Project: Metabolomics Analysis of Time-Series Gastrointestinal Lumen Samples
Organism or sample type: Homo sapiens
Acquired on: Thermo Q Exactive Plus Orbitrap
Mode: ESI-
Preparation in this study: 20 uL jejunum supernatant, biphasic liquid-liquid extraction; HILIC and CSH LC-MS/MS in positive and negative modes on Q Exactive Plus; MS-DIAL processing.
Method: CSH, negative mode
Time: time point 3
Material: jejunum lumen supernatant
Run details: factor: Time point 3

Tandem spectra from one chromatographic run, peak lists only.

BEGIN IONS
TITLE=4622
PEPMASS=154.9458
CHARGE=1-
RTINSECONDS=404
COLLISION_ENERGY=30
72.9914 7
82.7663 2
90.5833 1
116.8088 1
143.3004 1
154.9458 100
END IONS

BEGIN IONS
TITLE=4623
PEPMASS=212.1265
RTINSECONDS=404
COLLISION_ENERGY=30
92.0490 34
134.0262 6
136.0423 24
140.9999 37
146.0959 54
148.1116 100
156.0110 21
END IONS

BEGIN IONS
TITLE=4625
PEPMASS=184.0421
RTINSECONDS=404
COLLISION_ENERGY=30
76.9683 3
94.9796 2
166.0315 10
166.0856 2
184.0421 100
END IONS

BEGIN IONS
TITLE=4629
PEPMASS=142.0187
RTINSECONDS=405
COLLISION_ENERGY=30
77.8091 99
116.4881 100
129.7502 96
END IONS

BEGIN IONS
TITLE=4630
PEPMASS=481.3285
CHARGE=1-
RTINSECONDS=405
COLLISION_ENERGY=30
77.3953 78
80.3813 75
101.7392 65
123.6895 89
160.5788 91
177.0018 75
203.1942 100
300.8582 80
END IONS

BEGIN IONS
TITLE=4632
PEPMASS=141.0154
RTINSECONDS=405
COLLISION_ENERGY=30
74.5150 90
75.6707 84
101.3546 88
105.2763 100
108.7760 90
END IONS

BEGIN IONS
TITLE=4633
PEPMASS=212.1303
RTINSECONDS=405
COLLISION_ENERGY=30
92.0490 36
134.0264 6
136.0421 25
140.9998 35
146.0959 54
148.1116 100
156.0110 21
END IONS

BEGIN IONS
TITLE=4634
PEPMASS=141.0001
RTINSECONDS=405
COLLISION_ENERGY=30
81.7944 85
87.5015 100
94.2281 84
117.3990 82
END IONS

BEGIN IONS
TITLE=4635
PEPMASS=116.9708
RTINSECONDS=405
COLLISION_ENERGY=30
70.8385 27
90.6188 26
99.9242 100
END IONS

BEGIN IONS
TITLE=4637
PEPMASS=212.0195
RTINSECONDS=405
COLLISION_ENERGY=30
92.0489 28
134.0263 6
136.0422 23
140.9999 34
146.0960 48
148.1116 100
156.0109 20
END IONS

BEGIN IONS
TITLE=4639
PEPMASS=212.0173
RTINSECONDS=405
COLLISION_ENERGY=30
92.0490 33
134.0267 6
136.0421 24
141.0000 33
146.0959 51
148.1116 100
156.0110 23
212.0137 6
END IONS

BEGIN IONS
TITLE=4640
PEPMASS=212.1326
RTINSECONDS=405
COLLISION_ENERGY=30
92.0490 31
134.0264 5
136.0421 23
140.9998 40
146.0960 50
148.1116 100
156.0109 25
END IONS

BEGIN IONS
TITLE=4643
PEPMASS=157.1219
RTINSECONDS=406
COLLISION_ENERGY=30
75.0073 5
89.0230 3
93.0520 6
98.9374 22
113.9246 74
132.8488 2
134.0472 3
157.1219 100
END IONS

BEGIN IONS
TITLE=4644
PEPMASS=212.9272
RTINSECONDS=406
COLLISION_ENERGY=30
92.0493 13
93.0524 18
136.0422 13
137.0449 7
141.0000 18
142.0034 22
147.0993 50
148.1115 9
149.1151 100
156.0109 7
157.0144 14
END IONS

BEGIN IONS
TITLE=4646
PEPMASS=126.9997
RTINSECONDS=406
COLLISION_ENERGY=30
72.7141 100
END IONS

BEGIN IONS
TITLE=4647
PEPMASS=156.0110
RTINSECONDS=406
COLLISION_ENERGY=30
78.9719 3
79.9796 1
92.0490 43
156.0109 100
END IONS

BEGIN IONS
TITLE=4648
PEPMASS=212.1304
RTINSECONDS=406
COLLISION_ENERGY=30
92.0489 33
134.0265 6
136.0421 26
140.9998 35
146.0959 49
148.1116 100
156.0107 20
END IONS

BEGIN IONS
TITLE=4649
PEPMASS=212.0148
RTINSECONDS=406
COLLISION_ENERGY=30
92.0490 33
136.0423 26
140.9999 33
146.0959 46
148.1116 100
156.0110 22
212.0137 7
END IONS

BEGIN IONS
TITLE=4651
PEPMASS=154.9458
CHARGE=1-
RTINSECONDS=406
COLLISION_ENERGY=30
72.9915 7
79.1506 1
89.0528 1
107.4841 1
154.9458 100
END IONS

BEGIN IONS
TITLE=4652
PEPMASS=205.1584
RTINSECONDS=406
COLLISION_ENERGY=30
79.3028 1
131.3552 1
183.7296 2
191.0233 2
201.3700 2
205.1584 100
END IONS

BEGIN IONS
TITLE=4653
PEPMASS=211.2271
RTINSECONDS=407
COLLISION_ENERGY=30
92.0489 35
93.0332 3
134.0265 3
136.0423 28
140.9999 36
146.0958 48
148.1116 100
154.9463 3
156.0107 21
174.9524 10
END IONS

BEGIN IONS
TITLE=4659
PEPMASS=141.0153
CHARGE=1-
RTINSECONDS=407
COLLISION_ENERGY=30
111.0134 100
135.1028 98
END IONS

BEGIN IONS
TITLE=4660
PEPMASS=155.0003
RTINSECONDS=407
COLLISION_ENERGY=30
72.0011 19
72.9912 100
END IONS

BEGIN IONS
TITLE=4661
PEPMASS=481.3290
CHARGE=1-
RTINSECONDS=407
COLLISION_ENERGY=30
190.2380 70
201.0018 85
201.0214 81
347.4051 76
391.2347 100
458.1452 74
472.5044 83
END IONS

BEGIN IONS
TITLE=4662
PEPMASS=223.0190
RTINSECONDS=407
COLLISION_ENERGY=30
116.9712 5
141.0153 100
143.0854 5
211.1968 4
END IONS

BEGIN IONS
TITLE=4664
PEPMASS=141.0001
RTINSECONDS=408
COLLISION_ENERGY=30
72.0632 89
91.3266 99
103.7540 99
104.3684 100
128.8021 96
END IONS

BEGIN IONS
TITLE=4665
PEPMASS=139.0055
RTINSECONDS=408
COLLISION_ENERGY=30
73.2764 6
79.3490 6
96.9585 100
129.4133 6
139.0057 35
END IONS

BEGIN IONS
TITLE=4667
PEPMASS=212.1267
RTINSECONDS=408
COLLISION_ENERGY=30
92.0490 36
134.0263 6
136.0421 25
140.9999 35
146.0958 50
148.1116 100
156.0112 23
212.1232 11
END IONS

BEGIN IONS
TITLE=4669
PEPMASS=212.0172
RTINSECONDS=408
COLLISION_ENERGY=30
92.0490 32
134.0267 5
136.0423 27
140.9998 34
146.0960 44
148.1116 100
156.0108 24
END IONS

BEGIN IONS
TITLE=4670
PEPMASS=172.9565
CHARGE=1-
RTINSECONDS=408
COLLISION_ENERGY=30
154.9458 100
172.9565 20
END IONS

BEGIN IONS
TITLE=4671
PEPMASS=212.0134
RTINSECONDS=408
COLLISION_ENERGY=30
92.0490 28
134.0264 5
136.0422 22
140.9999 32
146.0959 44
148.1116 100
156.0110 22
END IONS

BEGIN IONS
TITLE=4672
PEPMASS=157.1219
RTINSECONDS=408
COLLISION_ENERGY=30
75.0072 12
93.0525 10
96.9743 4
98.9375 20
113.0961 4
113.9246 80
157.1218 100
END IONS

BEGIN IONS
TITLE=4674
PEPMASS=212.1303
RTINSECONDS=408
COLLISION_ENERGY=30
92.0490 30
134.0266 5
136.0421 20
140.9999 28
146.0959 45
148.1116 100
156.0110 20
END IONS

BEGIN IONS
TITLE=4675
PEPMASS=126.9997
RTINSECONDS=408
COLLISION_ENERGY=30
106.6430 100
END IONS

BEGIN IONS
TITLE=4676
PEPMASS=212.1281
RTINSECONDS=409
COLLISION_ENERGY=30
92.0490 30
134.0267 6
136.0422 23
140.9999 32
146.0959 45
148.1116 100
156.0109 22
END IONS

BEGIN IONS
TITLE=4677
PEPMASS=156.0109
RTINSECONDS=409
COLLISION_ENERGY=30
78.9716 2
79.9795 4
92.0490 49
156.0109 100
END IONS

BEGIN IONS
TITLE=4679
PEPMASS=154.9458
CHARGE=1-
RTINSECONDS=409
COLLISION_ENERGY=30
72.9914 5
136.1509 1
154.9458 100
END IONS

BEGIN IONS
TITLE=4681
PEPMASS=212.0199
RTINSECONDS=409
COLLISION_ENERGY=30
92.0490 30
134.0266 6
136.0423 25
140.9999 31
146.0959 45
148.1116 100
156.0110 26
END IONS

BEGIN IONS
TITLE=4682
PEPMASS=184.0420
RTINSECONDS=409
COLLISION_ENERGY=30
76.9684 2
89.9993 2
94.9791 3
166.0316 10
184.0421 100
END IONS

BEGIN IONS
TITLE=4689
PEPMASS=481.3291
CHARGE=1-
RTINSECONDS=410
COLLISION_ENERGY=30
96.0704 84
134.8192 80
145.8711 83
265.2090 77
286.2297 76
332.9141 86
391.2345 100
398.0876 89
END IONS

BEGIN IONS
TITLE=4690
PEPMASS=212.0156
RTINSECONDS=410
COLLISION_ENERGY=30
92.0489 35
136.0422 25
141.0000 34
146.0959 43
148.1116 100
156.0109 23
END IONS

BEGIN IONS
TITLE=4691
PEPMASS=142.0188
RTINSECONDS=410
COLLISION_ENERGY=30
92.0138 72
108.9886 100
111.9219 77
119.9038 74
END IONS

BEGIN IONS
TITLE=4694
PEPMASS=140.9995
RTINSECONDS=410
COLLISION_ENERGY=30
73.2308 100
73.4243 78
74.6701 75
113.8891 79
133.5531 83
END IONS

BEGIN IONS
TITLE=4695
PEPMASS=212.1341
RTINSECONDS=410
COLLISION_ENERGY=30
92.0490 34
134.0265 5
136.0423 24
140.9999 33
146.0960 53
148.1116 100
156.0107 23
END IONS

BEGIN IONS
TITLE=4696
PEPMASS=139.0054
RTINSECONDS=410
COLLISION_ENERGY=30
78.4885 4
96.9585 100
106.6617 4
139.0054 34
END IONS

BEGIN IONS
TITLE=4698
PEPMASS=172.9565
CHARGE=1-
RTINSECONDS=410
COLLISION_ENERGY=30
154.9458 100
172.9564 20
END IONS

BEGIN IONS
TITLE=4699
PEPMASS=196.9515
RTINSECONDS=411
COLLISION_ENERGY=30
118.0709 54
139.0066 51
154.9460 88
176.9276 100
END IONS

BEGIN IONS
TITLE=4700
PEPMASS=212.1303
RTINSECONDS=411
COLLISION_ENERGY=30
92.0490 31
134.0266 6
136.0420 25
140.9999 30
146.0958 48
148.1117 100
156.0109 21
END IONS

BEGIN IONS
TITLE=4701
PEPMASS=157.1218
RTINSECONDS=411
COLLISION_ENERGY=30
75.0072 10
93.0523 12
98.9375 22
113.9246 85
131.8794 3
157.1218 100
END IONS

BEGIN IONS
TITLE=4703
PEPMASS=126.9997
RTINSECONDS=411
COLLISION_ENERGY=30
77.9007 95
77.9413 97
79.3930 100
END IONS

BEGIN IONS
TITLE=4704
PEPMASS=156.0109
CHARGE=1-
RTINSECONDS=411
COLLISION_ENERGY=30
78.9718 3
79.9795 3
92.0490 45
156.0110 100
END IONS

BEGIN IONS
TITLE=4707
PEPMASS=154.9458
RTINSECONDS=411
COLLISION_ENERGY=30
72.9914 7
130.1349 2
154.9459 100
END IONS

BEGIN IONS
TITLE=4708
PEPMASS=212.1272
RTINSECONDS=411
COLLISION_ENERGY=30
92.0490 28
134.0265 6
136.0423 25
140.9999 32
146.0959 47
148.1116 100
156.0107 24
END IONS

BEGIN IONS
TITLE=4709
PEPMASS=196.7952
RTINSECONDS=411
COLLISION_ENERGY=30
126.2602 48
154.9461 100
176.9280 58
182.0039 73
END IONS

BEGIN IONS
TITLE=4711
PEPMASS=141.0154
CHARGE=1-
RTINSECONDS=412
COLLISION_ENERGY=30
92.5032 94
128.7059 100
138.9851 91
END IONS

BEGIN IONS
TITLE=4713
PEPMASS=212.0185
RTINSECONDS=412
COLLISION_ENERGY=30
92.0490 29
134.0267 5
136.0421 26
140.9999 27
146.0959 46
148.1116 100
156.0110 22
END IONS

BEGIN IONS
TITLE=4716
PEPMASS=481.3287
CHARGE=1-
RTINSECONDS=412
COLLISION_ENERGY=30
98.1920 77
125.3250 72
202.4644 100
219.3577 86
END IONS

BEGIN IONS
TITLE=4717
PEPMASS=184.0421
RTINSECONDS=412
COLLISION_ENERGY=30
76.9687 6
166.0317 10
184.0421 100
END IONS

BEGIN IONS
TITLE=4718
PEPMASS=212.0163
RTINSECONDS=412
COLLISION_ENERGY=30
92.0489 32
134.0264 5
136.0420 26
141.0000 31
146.0958 49
148.1117 100
156.0112 22
END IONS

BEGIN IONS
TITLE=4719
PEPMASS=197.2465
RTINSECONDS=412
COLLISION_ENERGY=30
87.8693 58
116.8825 59
154.9455 83
176.9275 100
END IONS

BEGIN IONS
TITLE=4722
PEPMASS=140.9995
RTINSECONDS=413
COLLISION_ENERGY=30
70.0838 76
78.9859 91
81.0952 100
84.0651 82
87.9356 81
93.8862 78
94.0643 85
94.9259 88
102.9135 82
108.0075 86
115.1248 87
137.0531 90
137.0768 90
138.9181 80
END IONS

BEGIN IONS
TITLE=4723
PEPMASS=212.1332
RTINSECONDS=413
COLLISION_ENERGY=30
92.0489 30
134.0266 4
136.0423 22
140.9999 30
146.0959 42
148.1116 100
156.0110 20
END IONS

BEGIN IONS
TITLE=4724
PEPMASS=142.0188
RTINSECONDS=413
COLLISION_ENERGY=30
72.9630 100
END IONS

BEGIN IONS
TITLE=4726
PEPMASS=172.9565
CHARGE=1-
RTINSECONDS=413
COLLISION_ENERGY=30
76.9684 2
154.9458 100
172.9565 21
END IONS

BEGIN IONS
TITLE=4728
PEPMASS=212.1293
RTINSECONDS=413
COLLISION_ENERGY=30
92.0490 34
134.0265 7
136.0422 23
140.9999 39
146.0959 53
148.1116 100
156.0110 24
END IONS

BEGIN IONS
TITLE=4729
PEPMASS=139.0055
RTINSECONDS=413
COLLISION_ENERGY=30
91.8945 5
96.9585 100
107.6913 4
139.0053 33
END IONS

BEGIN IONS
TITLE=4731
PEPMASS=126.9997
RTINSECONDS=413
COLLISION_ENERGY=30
74.8904 82
76.9412 83
79.9956 88
83.9950 83
93.0779 94
100.8852 81
104.9974 81
110.0872 100
111.1395 71
118.0575 79
121.1231 89
END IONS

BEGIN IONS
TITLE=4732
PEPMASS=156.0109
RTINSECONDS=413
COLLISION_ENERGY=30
78.9718 3
79.9796 3
92.0490 40
156.0109 100
END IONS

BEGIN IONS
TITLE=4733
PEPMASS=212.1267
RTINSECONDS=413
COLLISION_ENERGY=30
92.0489 33
134.0266 6
136.0423 21
141.0000 35
146.0959 50
148.1116 100
156.0109 24
END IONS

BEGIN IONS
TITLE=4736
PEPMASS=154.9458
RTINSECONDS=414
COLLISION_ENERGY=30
72.9913 6
89.1127 2
147.1212 1
154.9458 100
END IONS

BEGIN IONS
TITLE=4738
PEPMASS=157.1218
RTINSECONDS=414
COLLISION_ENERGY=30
75.0071 15
89.0231 5
92.0491 3
93.0524 11
98.9376 28
112.9972 3
113.9246 90
157.1220 100
END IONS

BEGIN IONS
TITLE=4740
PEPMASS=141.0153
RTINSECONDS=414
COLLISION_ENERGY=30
72.0652 94
72.0699 74
73.0462 90
84.9924 85
86.9496 82
90.9356 99
93.0366 100
99.9836 77
100.9634 85
101.0508 94
106.9785 76
119.0102 100
120.0344 81
132.8764 80
END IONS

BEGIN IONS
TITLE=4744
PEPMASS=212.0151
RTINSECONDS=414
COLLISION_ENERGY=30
92.0490 31
136.0423 21
140.9999 33
146.0958 46
148.1116 100
156.0109 23
212.0125 8
END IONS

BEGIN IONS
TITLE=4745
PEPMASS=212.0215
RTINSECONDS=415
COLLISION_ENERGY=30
92.0490 33
134.0266 6
136.0422 24
140.9999 36
146.0960 43
148.1116 100
156.0111 24
212.0244 10
END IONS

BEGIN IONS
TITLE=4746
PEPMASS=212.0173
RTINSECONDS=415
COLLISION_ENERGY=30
92.0490 34
136.0421 21
140.9998 32
146.0959 49
148.1116 100
156.0108 21
END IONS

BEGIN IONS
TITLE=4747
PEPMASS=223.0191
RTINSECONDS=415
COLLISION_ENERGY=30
99.0053 5
141.0152 100
180.9794 5
END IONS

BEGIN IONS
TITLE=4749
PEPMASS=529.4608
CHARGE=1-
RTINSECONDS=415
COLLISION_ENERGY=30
267.2675 1
529.4608 100
END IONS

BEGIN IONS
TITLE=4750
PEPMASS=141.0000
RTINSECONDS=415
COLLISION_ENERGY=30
71.2666 79
88.2364 81
98.2912 100
129.0065 91
END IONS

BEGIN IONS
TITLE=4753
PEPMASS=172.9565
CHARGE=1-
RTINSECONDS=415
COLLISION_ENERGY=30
76.9684 2
154.9458 100
172.9564 21
END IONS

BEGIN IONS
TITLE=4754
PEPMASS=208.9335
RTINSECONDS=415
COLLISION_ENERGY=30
122.0586 12
126.9996 100
141.0152 17
154.9459 15
183.7888 12
END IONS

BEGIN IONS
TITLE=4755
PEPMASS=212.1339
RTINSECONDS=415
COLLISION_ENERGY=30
92.0490 29
134.0263 4
136.0422 25
140.9998 34
146.0960 50
148.1116 100
156.0107 21
END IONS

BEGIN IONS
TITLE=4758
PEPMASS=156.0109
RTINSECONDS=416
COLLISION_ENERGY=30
78.9717 3
79.9795 3
92.0490 44
156.0109 100
END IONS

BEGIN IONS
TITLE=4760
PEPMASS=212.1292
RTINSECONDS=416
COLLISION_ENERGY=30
92.0489 29
134.0266 5
136.0420 21
140.9998 28
146.0960 41
148.1116 100
156.0109 18
END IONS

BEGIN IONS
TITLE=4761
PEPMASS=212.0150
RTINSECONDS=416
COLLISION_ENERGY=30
92.0490 30
93.0327 5
134.0268 7
136.0422 22
140.9999 32
146.0961 48
148.1116 100
156.0109 22
END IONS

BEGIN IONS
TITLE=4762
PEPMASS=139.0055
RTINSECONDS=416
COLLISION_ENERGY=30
73.8096 5
91.4289 6
96.9585 100
139.0052 35
END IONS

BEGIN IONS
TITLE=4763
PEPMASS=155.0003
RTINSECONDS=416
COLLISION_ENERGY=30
72.9914 100
76.5295 26
85.3570 24
END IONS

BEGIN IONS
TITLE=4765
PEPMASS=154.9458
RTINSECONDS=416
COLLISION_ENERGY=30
72.9914 6
97.9992 1
99.1043 1
132.1345 1
154.9458 100
END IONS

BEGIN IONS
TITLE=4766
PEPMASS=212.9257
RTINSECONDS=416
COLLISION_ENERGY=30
92.0488 17
93.0522 20
136.0420 13
137.0455 9
141.0000 14
142.0034 21
147.0993 47
148.1117 8
149.1151 100
156.0109 9
157.0144 14
END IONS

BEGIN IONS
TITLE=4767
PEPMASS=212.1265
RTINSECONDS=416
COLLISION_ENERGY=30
92.0490 37
134.0268 5
136.0422 29
141.0000 42
146.0959 53
148.1116 100
156.0110 22
212.1229 7
END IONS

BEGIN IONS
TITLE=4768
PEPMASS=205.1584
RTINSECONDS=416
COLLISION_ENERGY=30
77.1338 2
86.4580 2
134.4766 2
153.7793 1
203.1942 3
205.1585 100
END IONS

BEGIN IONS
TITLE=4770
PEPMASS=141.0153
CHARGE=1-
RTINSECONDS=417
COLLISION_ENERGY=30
71.8887 86
76.0623 76
86.8821 81
96.1099 92
98.9386 85
105.0104 68
108.9370 72
113.9166 87
121.0968 77
123.0474 81
136.1576 100
END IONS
